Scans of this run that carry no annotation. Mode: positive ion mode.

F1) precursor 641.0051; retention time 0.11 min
#Mass;norm. int.
258.0111;114
290.9478;195
300.9970;121
337.1003;262
358.7622;114
360.0096;215
371.9714;134
390.0658;121
415.9713;148
484.8581;114
509.9161;174
527.7135;201
540.0212;121
563.7948;107
581.9956;195
602.0234;1000
603.0311;208
604.7392;114
606.6851;107
622.0329;128

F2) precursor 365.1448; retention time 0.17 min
#Mass;norm. int.
177.0887;60
201.9043;113
250.9445;63
251.0238;52
260.0718;69
266.9755;55
270.8807;71
287.0011;55
296.9161;55
308.8943;55
319.1588;63
323.8735;80
324.1583;77
329.8733;49
365.1416;1000

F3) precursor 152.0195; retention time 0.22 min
#Mass;norm. int.
76.0703;535
77.0729;98
82.0083;32
88.0411;27
90.9745;87
98.9716;32
100.0163;27
110.0060;53
118.0328;43
128.0172;289
129.0212;42
129.0959;34
138.0336;37
146.0266;111
148.0256;27
152.0188;1000

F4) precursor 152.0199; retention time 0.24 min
#Mass;norm. int.
76.0702;1000
77.0737;88
88.0337;116
107.0134;57
130.0276;61
135.0068;35
149.0255;45
152.0191;377

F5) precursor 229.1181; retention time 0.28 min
#Mass;norm. int.
98.9785;45
114.0615;136
115.0582;65
132.0611;145
133.0692;34
155.9732;34
163.9442;59
166.0445;32
167.9716;50
169.0187;82
171.0387;39
181.0656;59
188.0667;59
188.8569;34
195.0389;61
196.0622;38
208.8848;59
211.9430;32
213.1832;29
225.0235;43
229.1184;1000

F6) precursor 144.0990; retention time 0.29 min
#Mass;norm. int.
80.0401;7
84.0735;9
84.9537;5
96.0796;8
98.0916;175
98.9595;6
112.0172;7
122.0178;6
126.0172;5
126.1148;10
134.0139;9
135.0056;12
140.0178;11
144.0991;1000

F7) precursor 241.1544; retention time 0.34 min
#Mass;norm. int.
126.0673;12
134.9546;11
145.0465;7
150.9897;15
152.0631;10
152.9576;11
161.9888;8
165.0404;10
165.0602;8
166.0700;9
168.0613;9
168.0867;55
169.0589;7
179.0778;49
180.0764;8
181.0606;9
181.0913;8
182.0424;12
193.0805;8
195.0733;10
196.0564;14
196.0812;72
197.0826;11
204.0170;9
204.0886;9
214.0618;8
222.0998;34
241.1538;1000

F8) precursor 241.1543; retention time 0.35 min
#Mass;norm. int.
84.9530;9
105.9887;9
126.0622;15
127.0682;9
128.0549;6
145.9861;7
154.0566;6
165.0145;11
165.0629;21
166.0704;28
168.0854;27
178.0468;9
178.0778;15
180.0856;29
182.0837;8
190.0228;9
193.9295;8
195.0664;8
196.0821;95
198.0835;10
201.9759;12
211.9227;9
212.9594;8
222.0936;46
223.1017;12
225.0724;7
235.0201;8
241.1543;1000

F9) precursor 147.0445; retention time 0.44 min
#Mass;norm. int.
86.0543;1000
87.0373;283
87.0592;237
88.0329;53
99.0404;59
119.0122;263
120.0106;79
124.0123;125
128.0694;79
129.0705;72
136.9285;86
147.0449;628

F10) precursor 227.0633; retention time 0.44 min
#Mass;norm. int.
113.0317;723
114.0537;100
115.0172;127
115.0353;582
121.0281;91
124.0718;191
141.9533;173
142.0829;1000
146.9667;86
148.0355;468
152.0700;118
154.0847;100
163.9435;155
169.1328;146
181.0702;91
185.0646;205
186.0671;105
186.9530;91
199.0872;109
202.9743;73
208.9651;114
209.0563;168
212.9795;77

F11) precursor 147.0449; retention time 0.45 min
#Mass;norm. int.
84.0755;51
86.0548;1000
87.0413;201
88.0427;53
101.0057;58
104.0655;56
119.0124;352
119.0474;46
120.0105;56
128.0677;86
129.0614;53
130.0811;69
147.0459;562

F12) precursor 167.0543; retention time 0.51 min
#Mass;norm. int.
84.9544;84
103.0574;48
106.0240;36
124.0467;194
125.9813;54
131.9739;48
150.0222;104
151.0968;46
160.9928;36
162.0060;92
167.0548;1000

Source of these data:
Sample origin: Homo sapiens
MS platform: maXis
This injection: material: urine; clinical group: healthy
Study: DrugMetabolism
